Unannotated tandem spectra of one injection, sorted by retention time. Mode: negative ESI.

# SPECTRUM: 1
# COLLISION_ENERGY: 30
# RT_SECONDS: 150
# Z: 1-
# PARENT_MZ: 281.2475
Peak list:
281.1718 / 1
281.2474 / 100
281.3445 / 1

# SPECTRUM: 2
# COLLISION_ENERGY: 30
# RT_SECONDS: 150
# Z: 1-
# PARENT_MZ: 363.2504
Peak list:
281.2476 / 100
363.2503 / 17

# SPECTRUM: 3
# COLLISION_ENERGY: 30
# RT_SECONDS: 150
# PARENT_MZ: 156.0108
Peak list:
78.9716 / 2
79.9796 / 2
92.0489 / 46
92.9331 / 1
93.9594 / 1
156.0109 / 100

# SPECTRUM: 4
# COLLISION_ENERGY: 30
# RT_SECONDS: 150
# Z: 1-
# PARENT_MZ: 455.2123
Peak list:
90.9064 / 2
154.9458 / 71
172.9564 / 100
203.0627 / 3
281.2484 / 20

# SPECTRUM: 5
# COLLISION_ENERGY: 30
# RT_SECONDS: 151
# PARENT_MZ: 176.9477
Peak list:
76.9685 / 1
94.9790 / 12
156.9415 / 100
158.9374 / 8
176.9475 / 18

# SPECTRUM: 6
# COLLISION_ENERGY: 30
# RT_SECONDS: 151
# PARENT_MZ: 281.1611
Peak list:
70.3098 / 100

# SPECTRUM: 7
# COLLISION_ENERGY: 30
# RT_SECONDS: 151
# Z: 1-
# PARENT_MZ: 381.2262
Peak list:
78.9641 / 3
96.9751 / 1
98.9703 / 68
281.2187 / 2
281.2475 / 100
282.2509 / 8
283.2541 / 11
304.2238 / 1

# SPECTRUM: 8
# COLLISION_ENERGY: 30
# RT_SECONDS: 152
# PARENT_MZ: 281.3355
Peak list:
281.1709 / 1
281.2474 / 100
281.3042 / 1
281.3181 / 1

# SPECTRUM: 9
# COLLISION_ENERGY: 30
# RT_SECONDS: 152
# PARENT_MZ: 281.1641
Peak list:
281.1737 / 1
281.1903 / 1
281.2474 / 100
281.3229 / 1
281.3412 / 1

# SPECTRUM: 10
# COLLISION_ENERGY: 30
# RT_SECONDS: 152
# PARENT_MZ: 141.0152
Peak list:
102.1515 / 64
114.6854 / 64
119.3841 / 69
123.1692 / 62
126.0771 / 71
128.3136 / 77
141.0186 / 100

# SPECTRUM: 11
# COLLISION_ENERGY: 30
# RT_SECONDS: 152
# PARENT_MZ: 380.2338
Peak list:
281.2476 / 37
282.2145 / 2
282.2212 / 2
282.2508 / 100
304.2000 / 1

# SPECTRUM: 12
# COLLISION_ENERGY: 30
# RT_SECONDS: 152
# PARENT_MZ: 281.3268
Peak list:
281.1743 / 1
281.2474 / 100
281.3237 / 1
281.3384 / 1

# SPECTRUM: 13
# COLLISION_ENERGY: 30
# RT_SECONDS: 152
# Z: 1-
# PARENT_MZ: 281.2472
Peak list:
198.1788 / 1
281.2474 / 100

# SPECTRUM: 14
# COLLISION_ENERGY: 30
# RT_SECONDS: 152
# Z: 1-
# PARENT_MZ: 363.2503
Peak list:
70.3103 / 1
281.2475 / 100
363.2503 / 17

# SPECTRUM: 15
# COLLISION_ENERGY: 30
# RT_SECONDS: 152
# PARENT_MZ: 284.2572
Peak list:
71.0621 / 1
284.2569 / 100

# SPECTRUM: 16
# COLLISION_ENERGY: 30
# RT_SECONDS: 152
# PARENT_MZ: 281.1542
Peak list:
281.1722 / 1
281.1895 / 1
281.2474 / 100
281.3443 / 1

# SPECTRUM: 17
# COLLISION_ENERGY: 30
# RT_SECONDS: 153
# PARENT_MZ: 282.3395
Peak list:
70.5608 / 100

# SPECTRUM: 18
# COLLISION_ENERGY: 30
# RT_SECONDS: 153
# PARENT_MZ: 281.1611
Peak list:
281.1757 / 1
281.2474 / 100
281.3240 / 1
281.3369 / 1

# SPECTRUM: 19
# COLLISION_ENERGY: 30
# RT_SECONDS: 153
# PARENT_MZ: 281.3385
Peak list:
70.3100 / 100

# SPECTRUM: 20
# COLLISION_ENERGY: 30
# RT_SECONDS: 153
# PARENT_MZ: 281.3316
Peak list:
70.3100 / 100

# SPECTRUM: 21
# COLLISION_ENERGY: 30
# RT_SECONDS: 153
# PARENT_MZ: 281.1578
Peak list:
281.1538 / 1
281.2474 / 100
281.3044 / 1
281.3210 / 1

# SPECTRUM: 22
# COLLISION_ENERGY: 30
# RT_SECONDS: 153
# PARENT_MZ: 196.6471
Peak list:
75.5394 / 92
82.4423 / 100
93.0624 / 88
149.0728 / 100

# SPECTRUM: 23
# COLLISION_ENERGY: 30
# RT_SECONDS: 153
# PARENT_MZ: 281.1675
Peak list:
70.3098 / 100
281.1711 / 79

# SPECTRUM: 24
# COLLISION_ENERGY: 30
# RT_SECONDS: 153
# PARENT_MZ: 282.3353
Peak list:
282.1772 / 1
282.2508 / 100
282.3256 / 1
282.3444 / 1

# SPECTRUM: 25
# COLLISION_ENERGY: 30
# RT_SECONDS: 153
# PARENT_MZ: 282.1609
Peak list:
282.1557 / 1
282.2507 / 100
282.3098 / 1
282.3253 / 1

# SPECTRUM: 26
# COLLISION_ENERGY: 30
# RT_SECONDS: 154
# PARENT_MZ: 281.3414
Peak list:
281.1744 / 1
281.1901 / 1
281.2473 / 100
281.3233 / 1
281.3387 / 1

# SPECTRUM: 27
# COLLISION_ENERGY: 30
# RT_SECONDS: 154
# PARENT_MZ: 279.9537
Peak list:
89.0791 / 63
92.3082 / 63
134.3474 / 56
138.0316 / 57
199.4038 / 87
199.4211 / 100
205.4247 / 64

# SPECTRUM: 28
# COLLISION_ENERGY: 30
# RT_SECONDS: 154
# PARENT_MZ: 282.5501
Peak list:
282.1530 / 1
282.2507 / 100
282.3098 / 1
282.3254 / 1

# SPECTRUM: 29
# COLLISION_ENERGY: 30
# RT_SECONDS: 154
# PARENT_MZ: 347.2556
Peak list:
281.2475 / 100
282.2508 / 4

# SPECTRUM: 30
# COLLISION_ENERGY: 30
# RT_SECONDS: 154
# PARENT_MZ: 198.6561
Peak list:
127.9073 / 60
156.8934 / 75
180.9423 / 100

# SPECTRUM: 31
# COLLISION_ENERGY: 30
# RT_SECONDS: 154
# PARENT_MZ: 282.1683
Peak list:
282.1535 / 1
282.2508 / 100
282.3098 / 1
282.3253 / 1

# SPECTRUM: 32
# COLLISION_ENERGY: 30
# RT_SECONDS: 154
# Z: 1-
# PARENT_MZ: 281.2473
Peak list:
281.1744 / 1
281.1900 / 1
281.2474 / 100
281.3234 / 1

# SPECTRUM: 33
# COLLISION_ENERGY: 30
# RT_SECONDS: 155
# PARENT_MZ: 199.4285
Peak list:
198.9519 / 100
199.0065 / 19
199.0618 / 17
199.1335 / 14
199.1681 / 92

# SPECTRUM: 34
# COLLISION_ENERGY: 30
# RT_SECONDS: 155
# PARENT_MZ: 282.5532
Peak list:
70.5608 / 100

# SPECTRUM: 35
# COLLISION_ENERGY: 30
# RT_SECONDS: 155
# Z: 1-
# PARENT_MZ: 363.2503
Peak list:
198.0203 / 1
281.2474 / 100
363.2506 / 18

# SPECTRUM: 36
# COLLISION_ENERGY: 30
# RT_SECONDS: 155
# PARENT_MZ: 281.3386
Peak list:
281.1548 / 1
281.1715 / 1
281.2474 / 100
281.3043 / 1
281.3200 / 1

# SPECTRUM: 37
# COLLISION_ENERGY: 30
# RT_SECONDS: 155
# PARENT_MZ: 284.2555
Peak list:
71.0622 / 1
71.0670 / 1
284.2564 / 100

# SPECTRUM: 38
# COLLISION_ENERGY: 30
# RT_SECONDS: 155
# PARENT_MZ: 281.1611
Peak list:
70.3100 / 100

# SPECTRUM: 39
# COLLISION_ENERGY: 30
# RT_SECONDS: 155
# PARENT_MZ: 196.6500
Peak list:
70.5259 / 87
86.2151 / 88
96.9079 / 91
110.0159 / 100
191.8226 / 84

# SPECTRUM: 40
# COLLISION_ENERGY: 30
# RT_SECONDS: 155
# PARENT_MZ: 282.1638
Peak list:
282.1580 / 1
282.1748 / 1
282.2508 / 100
282.3241 / 1

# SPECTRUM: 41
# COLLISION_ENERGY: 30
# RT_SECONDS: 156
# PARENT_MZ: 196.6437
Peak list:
71.7798 / 88
82.6169 / 94
133.3998 / 98
146.9276 / 100

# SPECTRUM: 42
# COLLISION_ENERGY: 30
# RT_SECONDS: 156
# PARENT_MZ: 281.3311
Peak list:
70.3099 / 100

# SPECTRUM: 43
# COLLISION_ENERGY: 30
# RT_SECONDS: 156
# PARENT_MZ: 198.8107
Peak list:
102.8733 / 100

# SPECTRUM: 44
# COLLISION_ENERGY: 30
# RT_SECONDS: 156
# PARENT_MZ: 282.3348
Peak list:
70.5608 / 100

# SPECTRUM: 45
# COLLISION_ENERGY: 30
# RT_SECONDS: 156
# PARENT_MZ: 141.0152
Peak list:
73.8723 / 86
77.1148 / 100
103.4168 / 92

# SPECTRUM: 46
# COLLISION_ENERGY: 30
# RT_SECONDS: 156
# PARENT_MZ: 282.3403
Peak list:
70.5606 / 100

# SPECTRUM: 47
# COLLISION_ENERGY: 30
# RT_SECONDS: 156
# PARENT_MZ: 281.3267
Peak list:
70.3099 / 100
198.3561 / 96

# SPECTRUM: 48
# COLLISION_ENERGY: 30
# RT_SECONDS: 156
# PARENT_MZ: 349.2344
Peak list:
281.2475 / 100
349.2346 / 25

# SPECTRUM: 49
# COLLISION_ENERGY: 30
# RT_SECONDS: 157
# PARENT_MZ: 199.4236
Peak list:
93.9662 / 100
105.1111 / 92

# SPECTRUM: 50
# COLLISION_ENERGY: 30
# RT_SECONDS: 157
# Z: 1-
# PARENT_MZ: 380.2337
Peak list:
96.9749 / 1
281.2476 / 33
282.2509 / 100

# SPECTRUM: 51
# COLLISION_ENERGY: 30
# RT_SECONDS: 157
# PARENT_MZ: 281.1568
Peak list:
281.1739 / 1
281.1902 / 1
281.2473 / 100
281.3228 / 1
281.3410 / 1

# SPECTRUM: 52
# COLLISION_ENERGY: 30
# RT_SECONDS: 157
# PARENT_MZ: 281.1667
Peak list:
70.3099 / 100

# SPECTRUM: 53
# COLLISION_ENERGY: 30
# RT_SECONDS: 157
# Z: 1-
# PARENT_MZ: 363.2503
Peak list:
281.1734 / 1
281.2474 / 100
363.2503 / 16

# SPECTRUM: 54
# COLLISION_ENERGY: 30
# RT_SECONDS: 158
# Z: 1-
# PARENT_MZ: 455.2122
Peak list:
127.1603 / 1
154.9457 / 69
155.0688 / 1
172.9564 / 100
201.2277 / 3
281.2471 / 20

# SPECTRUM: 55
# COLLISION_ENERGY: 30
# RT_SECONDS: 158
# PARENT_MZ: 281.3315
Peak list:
70.3099 / 100

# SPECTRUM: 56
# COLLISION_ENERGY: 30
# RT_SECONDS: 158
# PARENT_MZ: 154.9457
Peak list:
71.0443 / 1
92.0492 / 1
121.4797 / 1
154.9457 / 100

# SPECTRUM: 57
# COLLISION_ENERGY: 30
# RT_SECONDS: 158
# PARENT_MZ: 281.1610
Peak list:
70.3100 / 100
197.8836 / 78

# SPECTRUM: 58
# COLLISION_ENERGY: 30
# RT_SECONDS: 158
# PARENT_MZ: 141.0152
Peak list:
82.9769 / 73
114.9272 / 87
122.2401 / 100

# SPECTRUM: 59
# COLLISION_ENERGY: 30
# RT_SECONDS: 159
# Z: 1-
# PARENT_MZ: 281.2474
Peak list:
70.3099 / 1
281.2475 / 100

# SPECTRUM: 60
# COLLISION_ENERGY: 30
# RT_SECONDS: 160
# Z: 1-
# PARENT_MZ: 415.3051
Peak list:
148.1018 / 16
314.8726 / 100
332.8830 / 33
378.8625 / 23

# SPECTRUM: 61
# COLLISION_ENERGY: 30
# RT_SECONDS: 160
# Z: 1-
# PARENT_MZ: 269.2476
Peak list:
203.0627 / 1
269.2475 / 100

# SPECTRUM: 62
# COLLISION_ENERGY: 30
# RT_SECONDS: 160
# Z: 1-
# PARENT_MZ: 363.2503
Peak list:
281.2474 / 100
363.2505 / 16

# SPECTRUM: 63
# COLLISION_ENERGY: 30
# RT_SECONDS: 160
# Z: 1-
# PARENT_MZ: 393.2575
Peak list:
161.8597 / 61
203.0662 / 89
229.9063 / 54
274.8806 / 58
311.1026 / 56
314.8718 / 100
332.8871 / 70

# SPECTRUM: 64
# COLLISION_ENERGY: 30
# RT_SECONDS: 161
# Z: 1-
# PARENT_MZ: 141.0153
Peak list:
119.0941 / 59
127.9770 / 69
141.0185 / 100

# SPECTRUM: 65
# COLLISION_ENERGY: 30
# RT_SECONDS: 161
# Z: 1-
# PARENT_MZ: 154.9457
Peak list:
72.9914 / 1
154.9457 / 100

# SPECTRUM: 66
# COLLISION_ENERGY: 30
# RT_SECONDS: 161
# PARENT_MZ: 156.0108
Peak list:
78.9716 / 1
79.9796 / 2
92.0489 / 44
156.0109 / 100

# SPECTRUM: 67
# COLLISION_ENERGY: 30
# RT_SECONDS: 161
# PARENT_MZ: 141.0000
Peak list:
70.6953 / 89
79.8473 / 100
80.6481 / 81
93.2082 / 81
119.8912 / 95

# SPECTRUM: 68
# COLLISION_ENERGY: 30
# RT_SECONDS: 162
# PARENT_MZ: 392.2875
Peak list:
124.4765 / 36
136.7292 / 32
167.8832 / 27
180.0023 / 33
197.5945 / 100
197.6152 / 57
343.8009 / 33

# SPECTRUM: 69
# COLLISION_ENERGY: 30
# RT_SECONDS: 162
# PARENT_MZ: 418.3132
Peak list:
153.0000 / 77
281.7758 / 78
354.8620 / 100

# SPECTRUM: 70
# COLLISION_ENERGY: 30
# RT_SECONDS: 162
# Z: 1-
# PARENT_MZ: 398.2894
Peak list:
84.7267 / 19
88.1819 / 16
197.6221 / 100
315.8704 / 20

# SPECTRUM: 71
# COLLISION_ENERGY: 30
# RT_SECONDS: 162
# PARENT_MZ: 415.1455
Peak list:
86.8401 / 90
99.9607 / 94
113.8577 / 83
177.3998 / 95
203.0594 / 100
234.5996 / 87
340.4824 / 89

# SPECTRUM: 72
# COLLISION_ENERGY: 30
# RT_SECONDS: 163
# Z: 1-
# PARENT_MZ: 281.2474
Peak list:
70.3102 / 1
281.2474 / 100

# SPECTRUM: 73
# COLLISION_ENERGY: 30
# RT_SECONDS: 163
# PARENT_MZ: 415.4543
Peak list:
76.2040 / 28
91.6652 / 22
98.6675 / 27
99.2697 / 23
106.2435 / 23
144.9178 / 23
153.5826 / 28
197.8458 / 23
198.1819 / 100
216.5529 / 24

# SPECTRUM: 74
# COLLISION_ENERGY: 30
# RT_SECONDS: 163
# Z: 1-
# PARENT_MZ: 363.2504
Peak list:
281.2474 / 100
363.2512 / 18

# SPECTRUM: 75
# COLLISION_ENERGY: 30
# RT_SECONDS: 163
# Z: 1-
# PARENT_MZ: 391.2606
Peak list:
73.2092 / 73
86.8463 / 74
108.9650 / 72
109.1520 / 80
122.4569 / 91
134.3571 / 77
154.8548 / 81
158.3543 / 86
201.5397 / 79
201.5582 / 100

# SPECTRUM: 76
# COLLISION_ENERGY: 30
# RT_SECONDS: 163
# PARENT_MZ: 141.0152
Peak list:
96.4846 / 89
108.4807 / 88
114.6910 / 99
131.9921 / 99
136.5882 / 100

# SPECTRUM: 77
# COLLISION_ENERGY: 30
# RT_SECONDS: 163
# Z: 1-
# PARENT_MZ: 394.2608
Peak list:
83.6833 / 20
197.5295 / 21
197.6167 / 100
205.2071 / 22
280.3214 / 23
388.1612 / 21

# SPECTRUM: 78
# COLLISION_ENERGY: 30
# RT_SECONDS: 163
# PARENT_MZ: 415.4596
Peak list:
203.0599 / 100
394.5958 / 78

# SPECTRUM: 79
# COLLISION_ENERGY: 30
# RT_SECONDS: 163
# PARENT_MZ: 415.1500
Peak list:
92.1009 / 88
97.9937 / 79
224.8497 / 88
294.7427 / 100

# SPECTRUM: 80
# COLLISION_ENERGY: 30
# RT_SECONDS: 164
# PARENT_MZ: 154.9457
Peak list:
99.8969 / 1
154.9457 / 100

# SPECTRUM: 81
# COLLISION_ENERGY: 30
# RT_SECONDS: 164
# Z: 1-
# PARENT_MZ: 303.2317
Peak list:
75.8058 / 1
303.2317 / 100

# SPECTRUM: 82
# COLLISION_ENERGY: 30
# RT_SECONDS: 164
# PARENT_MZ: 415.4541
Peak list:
95.6283 / 25
105.4902 / 21
108.5568 / 28
113.5872 / 25
147.6580 / 24
198.0105 / 100
304.2160 / 27
337.5209 / 23

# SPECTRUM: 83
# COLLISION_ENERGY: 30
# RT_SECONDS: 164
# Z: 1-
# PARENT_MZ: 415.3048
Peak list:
110.8350 / 22
145.5533 / 23
197.5968 / 100

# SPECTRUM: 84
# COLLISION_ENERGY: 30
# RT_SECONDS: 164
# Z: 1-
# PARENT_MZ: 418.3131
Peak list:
139.0589 / 16
197.2162 / 100
304.2076 / 20
358.8899 / 17

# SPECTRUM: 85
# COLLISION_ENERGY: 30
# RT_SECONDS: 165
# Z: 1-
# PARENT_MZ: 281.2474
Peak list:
70.3099 / 1
281.2474 / 100

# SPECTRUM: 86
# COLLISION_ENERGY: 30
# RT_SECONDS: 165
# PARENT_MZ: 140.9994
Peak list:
135.8705 / 100

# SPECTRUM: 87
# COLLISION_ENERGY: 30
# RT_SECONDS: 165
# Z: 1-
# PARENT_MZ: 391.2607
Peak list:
78.0254 / 64
100.5551 / 59
123.8369 / 82
160.2417 / 67
200.4748 / 76
331.2658 / 100

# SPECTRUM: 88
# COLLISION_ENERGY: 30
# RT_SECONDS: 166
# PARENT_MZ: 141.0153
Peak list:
75.8917 / 86
80.6304 / 100
98.5995 / 93

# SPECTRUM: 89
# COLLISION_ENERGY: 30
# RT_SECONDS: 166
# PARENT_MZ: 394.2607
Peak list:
90.7624 / 68
203.0626 / 100
290.4147 / 76
312.6305 / 88
359.0432 / 72

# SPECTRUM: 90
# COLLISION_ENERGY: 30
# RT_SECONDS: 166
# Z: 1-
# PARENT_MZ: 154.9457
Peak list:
106.8672 / 1
154.9457 / 100

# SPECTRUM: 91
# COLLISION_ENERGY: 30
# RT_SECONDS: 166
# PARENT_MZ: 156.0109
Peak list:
78.9716 / 4
79.9793 / 2
92.0489 / 51
156.0109 / 100

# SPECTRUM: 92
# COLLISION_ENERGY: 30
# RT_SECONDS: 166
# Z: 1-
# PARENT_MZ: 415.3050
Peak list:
76.9766 / 46
126.1216 / 56
142.1730 / 54
304.2167 / 91
314.8744 / 100
325.8087 / 57
370.4230 / 65

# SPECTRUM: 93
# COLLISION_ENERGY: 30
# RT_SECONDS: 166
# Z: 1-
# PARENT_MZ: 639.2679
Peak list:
96.9584 / 21
111.9232 / 1
201.2294 / 2
465.3021 / 100
465.3789 / 2

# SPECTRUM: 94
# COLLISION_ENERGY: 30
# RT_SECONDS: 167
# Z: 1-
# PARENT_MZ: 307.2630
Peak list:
307.2631 / 100

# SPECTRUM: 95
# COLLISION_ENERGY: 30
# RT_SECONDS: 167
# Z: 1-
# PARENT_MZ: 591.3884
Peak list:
75.0071 / 15
85.0278 / 29
95.0120 / 11
99.0069 / 14
113.0227 / 51
149.0591 / 37
175.0232 / 11
400.3339 / 10
415.3582 / 15
591.3880 / 100

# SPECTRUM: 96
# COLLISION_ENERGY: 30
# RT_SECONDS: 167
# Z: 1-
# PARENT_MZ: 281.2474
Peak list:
70.3100 / 1
281.2473 / 100

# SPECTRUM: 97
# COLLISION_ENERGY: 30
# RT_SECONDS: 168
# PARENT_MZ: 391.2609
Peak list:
185.2172 / 10
201.2253 / 23
331.2664 / 100

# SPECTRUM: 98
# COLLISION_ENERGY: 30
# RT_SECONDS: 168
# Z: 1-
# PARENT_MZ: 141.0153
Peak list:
87.6465 / 77
111.1632 / 71
117.2501 / 100
125.5692 / 77

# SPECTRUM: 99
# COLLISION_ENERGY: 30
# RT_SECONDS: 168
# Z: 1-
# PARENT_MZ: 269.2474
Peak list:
197.8356 / 2
269.2475 / 100

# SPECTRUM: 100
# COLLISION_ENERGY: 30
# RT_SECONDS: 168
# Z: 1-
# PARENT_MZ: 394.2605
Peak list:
70.6649 / 100
76.3382 / 82
105.7457 / 96
132.2881 / 85
181.5485 / 82
361.1653 / 100

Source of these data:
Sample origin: Homo sapiens
MS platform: Thermo Q Exactive Plus Orbitrap
Study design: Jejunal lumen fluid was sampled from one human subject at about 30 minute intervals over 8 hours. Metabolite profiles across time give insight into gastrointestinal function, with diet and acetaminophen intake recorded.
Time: time point 15
Material: jejunum lumen supernatant
Method: CSH, negative mode
Sample: factor: Time point 15
Study: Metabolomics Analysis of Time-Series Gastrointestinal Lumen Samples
